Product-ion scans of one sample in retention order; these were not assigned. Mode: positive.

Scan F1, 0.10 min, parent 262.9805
82.9990;89
98.9755;97
101.0087;137
104.9939;676
121.0394;64
143.0172;239
143.0527;52
161.0253;142
180.0148;39
180.9807;115
203.0446;83
203.0768;132
203.1140;62
262.9793;999

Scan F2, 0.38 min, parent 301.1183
120.9598;55
134.9943;43
136.9319;999
180.9679;247
202.9579;51
218.9307;391
240.9940;81
255.0991;131

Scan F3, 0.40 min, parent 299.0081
130.9389;46
135.0026;999
135.0794;51
187.0003;53
217.0092;61
217.0800;63
299.0089;290

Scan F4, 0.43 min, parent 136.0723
65.0418;155
77.0429;118
109.0121;20
136.0739;999

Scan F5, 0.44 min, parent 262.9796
77.0372;39
101.0138;55
104.9918;587
136.9758;184
141.0213;39
143.0210;40
180.9757;148
181.0179;89
185.0428;75
201.0423;133
219.0553;247
219.0726;49
220.9651;49
262.9814;999

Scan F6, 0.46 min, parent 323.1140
59.0656;248
104.9913;88
128.9516;106
133.0651;43
262.9799;999
263.9830;40
280.0956;63
282.1188;63
323.1107;744

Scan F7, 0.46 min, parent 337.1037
59.0630;36
232.9570;95
232.9731;47
279.0401;155
279.0915;259
337.1039;999

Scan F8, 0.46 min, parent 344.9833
59.0604;43
88.1105;90
104.9919;267
131.0887;47
178.9030;55
181.0109;62
181.0302;41
205.0970;59
262.9822;999
263.0609;50
283.0939;52
285.1076;87
328.0801;375
344.9836;781

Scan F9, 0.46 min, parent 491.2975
249.1591;51
329.2648;47
342.9002;84
352.1295;85
409.1253;65
409.1588;999
431.1176;54
491.2986;978

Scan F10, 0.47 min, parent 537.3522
151.0352;210
151.0744;75
278.1068;34
282.0512;120
285.1196;172
299.1105;122
409.1582;62
425.1355;63
537.3508;999

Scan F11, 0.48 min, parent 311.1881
57.0726;93
59.0627;180
101.0566;257
135.0825;154
177.0780;188
181.1299;95
209.1155;669
237.1097;719
255.1185;268
255.1371;85
276.1919;205
293.1819;91
294.1963;532
311.1844;999

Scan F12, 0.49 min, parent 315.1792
59.0620;305
88.1120;106
127.1150;14
254.9692;70
315.1762;999

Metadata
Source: Homo sapiens
Study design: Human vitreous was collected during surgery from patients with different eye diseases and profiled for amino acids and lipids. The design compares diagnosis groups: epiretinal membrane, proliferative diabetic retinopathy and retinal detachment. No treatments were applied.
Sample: method: positive mode; clinical group: proliferative diabetic retinopathy; material: vitreous body
Dataset: Metabolomics Workbench ST000699 - GNPS - Human vitreous amino acid & lipid analysis
Accession: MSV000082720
